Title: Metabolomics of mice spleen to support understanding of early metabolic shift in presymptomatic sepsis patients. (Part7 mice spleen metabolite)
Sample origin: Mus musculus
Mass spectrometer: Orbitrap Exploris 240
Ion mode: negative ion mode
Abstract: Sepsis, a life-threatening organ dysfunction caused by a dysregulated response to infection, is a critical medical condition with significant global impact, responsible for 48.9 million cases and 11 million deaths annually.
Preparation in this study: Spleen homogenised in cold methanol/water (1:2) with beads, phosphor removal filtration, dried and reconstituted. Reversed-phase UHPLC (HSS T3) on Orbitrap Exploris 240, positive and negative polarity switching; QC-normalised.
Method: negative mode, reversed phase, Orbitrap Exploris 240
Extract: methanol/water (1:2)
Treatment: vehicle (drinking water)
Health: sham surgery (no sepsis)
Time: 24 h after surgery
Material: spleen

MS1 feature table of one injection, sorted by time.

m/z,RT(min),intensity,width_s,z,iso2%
927.361,4.20,5.4e4,3,-,-
637.125,4.20,5.4e4,4,-,-
219.081,4.21,3.5e5,4,1,-
428.086,4.21,2.8e5,7,1,-
403.087,4.21,2.4e5,4,1,-
681.971,4.21,1.3e5,7,1,-
419.082,4.21,1.1e5,4,-,-
523.032,4.21,5.9e4,7,-,-
263.994,4.21,5.3e4,5,-,-
319.036,4.21,5.2e4,6,-,-
89.024,4.22,3.8e5,10,1,-
102.949,4.22,3.4e5,200,-,-
235.076,4.22,2.8e5,4,1,-
317.998,4.22,1.8e5,3,1,-
266.978,4.22,1.2e5,8,-,-
307.969,4.22,1.0e5,4,-,-
464.063,4.22,5.8e4,7,-,-
162.839,4.23,1.9e5,7,-,-
136.910,4.23,1.5e5,5,-,-
447.131,4.23,1.5e5,3,-,-
126.881,4.23,1.3e5,18,-,-
389.003,4.23,1.2e5,4,-,-
128.878,4.23,9.9e4,7,-,-
332.968,4.23,8.0e4,4,-,-
349.868,4.23,7.9e4,17,-,-
213.918,4.23,6.9e4,3,-,-
164.836,4.23,6.4e4,7,-,-
187.861,4.23,5.8e4,4,-,-
138.907,4.23,5.1e4,5,-,-
352.013,4.24,1.5e5,3,-,-
362.042,4.24,1.4e5,3,1,-
187.109,4.24,5.4e4,5,-,-
341.984,4.26,1.2e5,3,-,-
343.981,4.26,7.8e4,3,-,-
233.930,4.27,1.6e5,11,-,-
360.062,4.27,1.5e5,4,1,-
350.034,4.27,5.2e4,3,-,-
274.973,4.28,3.9e5,3,-,-
130.051,4.28,2.8e5,4,-,-
234.956,4.28,1.7e5,3,-,-
264.945,4.28,1.6e5,4,-,-
279.954,4.28,1.5e5,3,-,-
236.930,4.28,1.0e5,11,-,-
380.886,4.28,9.2e4,3,-,-
325.959,4.28,8.6e4,3,-,-
88.040,4.28,8.2e4,4,-,-
136.028,4.28,7.7e4,3,-,-
516.925,4.28,7.0e4,3,-,-
310.950,4.28,6.6e4,3,-,-
266.942,4.28,5.6e4,4,-,-
320.979,4.28,5.2e4,3,-,-
587.353,4.29,1.0e5,3,-,-
257.914,4.29,9.3e4,10,-,-
302.942,4.29,6.1e4,4,-,-
173.093,4.30,7.8e4,4,-,-
198.088,4.30,5.6e4,3,-,-
217.083,4.31,2.0e5,3,1,-
239.903,4.31,1.9e5,10,-,-
179.936,4.31,1.1e5,11,-,-
251.913,4.31,9.3e4,3,-,-
241.884,4.31,8.4e4,3,-,-
261.942,4.31,7.9e4,4,-,-
185.057,4.31,6.7e4,3,-,-
243.881,4.31,5.4e4,3,1,-
808.419,4.32,1.5e5,3,1,-
221.842,4.32,1.2e5,7,-,-
153.913,4.32,9.2e4,8,-,-
234.928,4.32,5.5e4,8,-,-
195.811,4.32,5.1e4,6,-,-
205.840,4.34,2.6e5,5,-,-
229.874,4.34,2.0e5,9,-,-
219.845,4.34,1.6e5,8,-,-
161.850,4.34,1.4e5,5,-,-
219.863,4.34,1.2e5,6,-,-
163.847,4.34,1.1e5,6,-,-
199.899,4.34,1.1e5,9,-,-
238.875,4.34,1.0e5,6,-,-
133.907,4.34,9.3e4,10,-,-
148.879,4.34,8.2e4,6,-,-
187.874,4.34,7.5e4,6,-,-
197.808,4.34,7.5e4,5,-,-
213.873,4.34,6.7e4,6,-,-
123.878,4.34,6.2e4,5,-,-
91.912,4.34,6.0e4,10,-,-
144.923,4.34,5.8e4,6,-,-
162.893,4.34,5.6e4,11,-,-
207.837,4.35,2.7e5,5,-,-
180.900,4.35,1.7e5,6,-,-
170.871,4.35,1.6e5,5,-,-
126.881,4.35,1.6e5,6,-,-
307.856,4.35,1.3e5,11,-,-
209.834,4.35,9.7e4,5,-,-
248.904,4.35,8.9e4,9,-,-
238.858,4.35,8.2e4,6,-,-
129.867,4.35,7.9e4,6,-,-
326.830,4.35,7.5e4,5,-,-
275.919,4.35,7.1e4,8,-,-
248.887,4.35,7.0e4,5,-,-
617.281,4.35,6.3e4,3,-,-
255.822,4.35,6.0e4,6,-,-
252.916,4.35,6.0e4,8,-,-
185.845,4.35,5.8e4,6,-,-
182.897,4.35,5.7e4,5,-,-
352.854,4.35,5.4e4,5,-,-
189.871,4.35,5.2e4,6,-,-
197.902,4.36,3.1e5,9,-,-
136.910,4.36,1.8e5,6,-,-
511.793,4.36,1.0e5,6,1,-
223.902,4.36,1.0e5,9,-,-
303.913,4.36,9.3e4,8,-,-
293.885,4.36,9.2e4,5,-,-
172.868,4.36,8.9e4,6,-,-
465.787,4.36,8.5e4,6,1,-
231.871,4.36,8.3e4,8,-,-
343.235,4.36,8.1e4,3,-,-
253.965,4.36,6.5e4,6,-,-
211.918,4.36,6.1e4,6,-,-
338.859,4.36,5.6e4,6,-,-
177.957,4.36,5.3e4,9,-,-
494.790,4.36,5.2e4,6,-,-
395.241,4.37,4.5e5,3,1,-
132.868,4.37,3.0e5,5,-,-
160.842,4.37,2.9e5,6,-,-
162.839,4.37,2.8e5,6,-,-
155.874,4.37,1.5e5,5,-,-
137.036,4.37,1.3e5,3,-,-
157.872,4.37,1.0e5,5,-,-
136.863,4.37,9.3e4,6,-,-
183.848,4.37,7.4e4,6,-,-
138.907,4.37,6.8e4,5,-,-
371.006,4.38,4.0e5,2,-,-
341.984,4.38,3.4e5,2,1,59
352.013,4.38,3.1e5,3,-,-
407.009,4.38,1.5e5,3,-,-
164.836,4.38,9.5e4,6,-,-
354.010,4.38,8.8e4,3,-,-
396.980,4.38,8.6e4,3,-,-
339.838,4.38,7.8e4,15,-,-
244.130,4.39,3.7e5,3,1,-
362.042,4.39,3.3e5,3,1,-
340.076,4.39,1.8e5,3,-,-
315.204,4.39,1.5e5,3,-,-
317.044,4.39,1.5e5,3,-,-
524.135,4.39,1.4e5,2,-,-
264.057,4.39,9.5e4,2,-,-
362.012,4.39,7.2e4,3,-,-
319.045,4.39,7.0e4,3,-,-
401.216,4.39,6.5e4,3,-,-
331.112,4.40,4.0e5,3,-,-
89.024,4.40,3.9e5,5,-,-
345.214,4.40,2.7e5,3,-,-
232.931,4.40,2.4e5,5,1,-
497.111,4.40,1.9e5,3,-,-
480.214,4.40,1.8e5,3,-,-
188.941,4.40,1.6e5,6,1,-
376.079,4.40,1.4e5,3,-,-
358.047,4.40,1.4e5,3,-,-
488.158,4.40,1.3e5,3,-,-
487.082,4.40,1.2e5,3,-,-
218.117,4.40,1.1e5,3,-,-
307.016,4.40,1.1e5,3,-,-
191.020,4.40,1.1e5,13,-,-
229.937,4.40,9.3e4,7,-,-
157.931,4.40,9.1e4,6,-,-
143.952,4.40,7.6e4,7,-,-
175.942,4.40,6.3e4,11,-,-
299.919,4.40,6.0e4,11,-,-
325.997,4.41,3.7e5,3,1,10
215.104,4.41,2.5e5,8,1,42
461.065,4.41,2.5e5,3,-,-
506.063,4.41,2.4e5,3,1,-
460.057,4.41,1.8e5,3,-,-
483.928,4.41,1.7e5,3,1,-
315.968,4.41,1.5e5,3,-,-
367.000,4.41,1.4e5,3,-,-
305.939,4.41,1.3e5,3,-,-
307.936,4.41,9.9e4,3,-,-
370.994,4.41,8.7e4,3,-,-
185.947,4.41,8.5e4,5,-,-
334.005,4.41,7.2e4,3,-,-
243.099,4.41,6.5e4,13,-,-
383.122,4.41,6.4e4,3,-,-
437.922,4.41,6.2e4,3,-,-
425.922,4.41,5.5e4,4,-,-
381.189,4.43,4.2e5,3,-,-
302.136,4.43,2.1e5,3,-,-
401.129,4.43,6.7e4,2,-,-
359.230,4.44,8.6e4,3,-,-
600.829,4.44,7.6e4,3,-,-
386.113,4.44,5.8e4,3,-,-
349.988,4.45,3.9e5,3,-,-
231.099,4.45,2.9e5,3,1,-
339.959,4.45,2.4e5,3,-,-
213.088,4.45,1.6e5,3,-,-
329.930,4.45,1.3e5,3,-,-
331.927,4.45,8.0e4,3,-,-
731.383,4.45,7.6e4,3,-,-
303.982,4.45,7.5e4,3,-,-
116.072,4.45,5.5e4,3,-,-
653.317,4.46,3.1e5,3,1,-
353.974,4.46,2.9e5,3,-,-
316.036,4.46,2.1e5,3,-,-
125.873,4.46,2.1e5,3,-,-
343.946,4.46,1.4e5,3,-,-
217.083,4.46,1.4e5,3,-,-
173.093,4.46,1.2e5,3,-,-
345.943,4.46,9.9e4,3,-,-
355.971,4.46,9.5e4,3,-,-
343.210,4.46,8.8e4,2,-,-
308.977,4.46,5.7e4,3,-,-
319.006,4.46,5.1e4,3,-,-
306.008,4.47,1.9e5,3,-,-
317.998,4.47,7.1e4,3,-,-
274.105,4.47,7.0e4,5,-,-
326.830,4.47,6.7e4,7,-,-
453.084,4.47,6.6e4,3,-,-
102.949,4.48,3.1e5,7,-,-
160.842,4.48,2.8e5,8,-,-
162.839,4.48,2.6e5,8,-,-
134.865,4.48,2.1e5,7,-,-
136.910,4.48,1.9e5,7,-,-
180.900,4.48,1.5e5,8,-,-
126.881,4.48,1.5e5,7,-,-
128.878,4.48,1.1e5,7,-,-
138.907,4.48,6.0e4,7,-,-
346.056,4.49,2.2e5,3,-,-
332.146,4.49,9.6e4,3,-,-
258.182,4.49,8.9e4,3,-,-
248.887,4.49,5.5e4,8,-,-
665.064,4.50,2.4e5,2,1,27
354.178,4.50,1.2e5,3,-,-
633.128,4.50,8.1e4,2,-,-
360.141,4.50,6.3e4,2,-,-
247.094,4.52,1.8e5,2,-,-
237.934,4.52,1.7e5,3,-,-
247.963,4.52,1.6e5,3,-,-
376.003,4.52,7.2e4,3,-,-
329.220,4.52,6.9e4,3,-,-
260.125,4.52,6.5e4,3,-,-
365.974,4.52,6.2e4,3,-,-
239.931,4.52,6.2e4,3,-,-
125.873,4.53,4.3e5,5,-,-
227.894,4.53,3.5e5,9,-,-
217.866,4.53,3.2e5,5,-,-
127.870,4.53,2.8e5,5,-,-
197.902,4.53,2.0e5,9,-,-
207.837,4.53,1.4e5,4,-,-
205.840,4.53,1.3e5,5,-,-
219.845,4.53,1.2e5,9,-,-
227.905,4.53,1.2e5,3,-,-
123.902,4.53,1.1e5,8,-,-
229.902,4.53,8.4e4,3,-,-
199.899,4.53,8.0e4,8,-,-
157.872,4.53,7.8e4,7,-,-
211.918,4.53,7.4e4,5,-,-
465.787,4.53,7.4e4,9,-,-
223.902,4.53,7.2e4,10,-,-
161.850,4.53,6.0e4,3,-,-
133.907,4.53,5.8e4,9,-,-
163.847,4.53,5.5e4,4,-,-
303.913,4.53,5.2e4,9,-,-
238.875,4.53,5.2e4,7,-,-
197.808,4.53,5.2e4,5,-,-
129.867,4.53,5.1e4,3,-,-
373.209,4.54,1.3e5,3,-,-
456.221,4.54,1.2e5,4,1,-
244.130,4.54,1.1e5,3,-,-
103.040,4.54,1.0e5,5,-,-
221.842,4.54,5.9e4,8,-,-
258.916,4.54,5.9e4,8,-,-
248.904,4.54,5.7e4,8,-,-
429.247,4.55,3.3e5,3,-,-
250.922,4.55,1.3e5,3,-,-
344.031,4.55,6.3e4,3,-,-
334.003,4.55,5.2e4,4,-,-
296.956,4.56,3.2e5,3,-,-
313.959,4.56,2.7e5,3,-,-
108.020,4.56,2.1e5,3,-,-
239.903,4.56,1.9e5,10,-,-
229.874,4.56,1.7e5,9,-,-
286.141,4.56,1.6e5,5,1,-
152.023,4.56,1.3e5,3,-,-
286.928,4.56,1.3e5,3,-,-
303.930,4.56,1.1e5,3,-,-
337.960,4.56,9.3e4,3,-,-
276.899,4.56,8.9e4,3,-,-
250.951,4.56,8.6e4,3,-,-
364.981,4.56,7.1e4,3,-,-
231.871,4.56,6.7e4,9,-,-
341.954,4.56,6.6e4,3,-,-
278.896,4.56,5.7e4,3,-,-
279.954,4.56,5.2e4,3,-,-
396.881,4.56,5.1e4,3,-,-
414.284,4.57,1.5e5,3,-,-
134.988,4.57,8.5e4,11,-,-
288.925,4.57,5.4e4,3,-,-
102.949,4.58,3.1e5,3,-,-
288.120,4.58,1.6e5,3,-,-
230.115,4.58,8.5e4,3,-,-
308.125,4.59,4.3e5,3,-,-
376.058,4.59,1.1e5,4,-,-
395.095,4.59,1.0e5,2,-,-
357.997,4.59,7.4e4,4,-,-
342.987,4.60,4.2e5,3,-,-
540.044,4.60,4.0e5,3,-,-
187.109,4.60,3.2e5,3,-,-
302.045,4.60,2.6e5,3,-,-
576.020,4.60,2.5e5,3,-,-
111.020,4.60,2.4e5,3,-,-
383.990,4.60,2.3e5,2,1,34
116.929,4.60,2.1e5,57,-,-
356.000,4.60,1.7e5,3,-,-
407.052,4.60,1.6e5,3,-,-
331.037,4.60,1.0e5,3,-,-
244.059,4.60,1.0e5,2,-,-
386.241,4.60,9.1e4,3,-,-
110.025,4.60,8.0e4,3,-,-
459.258,4.60,7.5e4,3,-,-
153.031,4.60,7.3e4,3,-,-
203.087,4.60,7.2e4,3,-,-
331.060,4.60,6.7e4,3,-,-
437.967,4.60,6.6e4,4,-,-
333.094,4.60,6.5e4,2,-,-
381.039,4.60,5.5e4,3,-,-
130.944,4.60,5.2e4,3,-,-
359.031,4.62,2.8e5,3,-,-
488.917,4.62,1.4e5,3,-,-
359.109,4.62,1.2e5,3,-,-
403.904,4.62,1.2e5,3,-,-
405.901,4.62,1.1e5,3,-,-
332.959,4.62,1.0e5,3,-,-
129.019,4.62,8.5e4,5,-,-
371.921,4.62,7.0e4,4,-,-
365.932,4.62,6.0e4,3,-,-
199.072,4.62,5.6e4,3,-,-
487.910,4.62,5.4e4,3,-,-
275.089,4.63,3.8e5,3,1,-
364.003,4.63,1.7e5,3,-,-
136.863,4.63,9.7e4,25,-,-
115.040,4.63,6.4e4,3,-,-
390.933,4.63,5.4e4,4,-,-
329.220,4.64,1.3e5,2,-,-
353.974,4.64,1.1e5,3,-,-
343.946,4.64,8.0e4,3,-,-
345.942,4.64,5.8e4,2,-,-
344.031,4.66,2.1e5,3,-,-
334.003,4.66,1.3e5,3,-,-
345.039,4.66,1.3e5,3,-,-
369.979,4.66,9.5e4,2,-,-
436.093,4.66,7.8e4,3,1,-
371.976,4.66,6.5e4,3,-,-
347.039,4.66,6.1e4,3,-,-
201.124,4.66,6.0e4,4,-,-
130.087,4.66,5.2e4,3,-,-
259.094,4.67,3.9e5,3,-,-
302.136,4.67,2.1e5,3,-,-
757.914,4.67,1.6e5,3,2,-
286.888,4.67,8.7e4,3,-,-
250.911,4.67,8.1e4,3,-,-
260.940,4.67,7.6e4,3,-,-
296.917,4.67,6.4e4,3,-,-
403.068,4.68,3.6e5,3,-,-
393.040,4.68,2.5e5,3,-,-
372.139,4.68,1.2e5,3,-,-
383.011,4.68,1.2e5,3,-,-
358.071,4.68,8.5e4,3,-,-
332.146,4.69,1.0e5,3,-,-
315.168,4.69,1.0e5,3,-,-
596.296,4.69,9.0e4,2,-,-
102.949,4.70,4.2e5,167,-,-
419.990,4.70,4.1e5,3,-,-
464.988,4.70,3.4e5,3,-,-
245.060,4.70,2.7e5,3,-,-
263.071,4.70,2.3e5,3,-,-
454.959,4.70,1.9e5,3,-,-
565.921,4.70,1.9e5,2,-,-
444.931,4.70,1.7e5,2,-,-
404.205,4.70,1.7e5,3,-,-
528.352,4.70,1.2e5,3,-,-
337.129,4.70,1.2e5,3,-,-
415.145,4.70,1.1e5,3,-,-
409.961,4.70,8.8e4,2,-,-
388.053,4.70,8.7e4,3,-,-
301.152,4.70,6.1e4,4,-,-
816.436,4.71,1.3e5,3,-,-
304.152,4.71,9.5e4,3,-,-
201.088,4.73,3.5e5,3,1,-
161.046,4.73,2.6e5,4,-,-
850.946,4.73,1.2e5,3,2,-
285.909,4.73,5.1e4,24,-,-
435.221,4.74,2.3e5,3,-,-
418.231,4.74,2.1e5,3,-,-
410.199,4.74,1.7e5,3,-,-
213.125,4.74,1.2e5,3,-,-
261.109,4.74,1.1e5,3,-,-
217.083,4.74,6.7e4,3,-,-
419.028,4.74,5.1e4,4,-,-
516.189,4.75,4.1e5,2,-,-
437.089,4.75,2.9e5,3,1,-
331.060,4.75,2.5e5,3,-,-
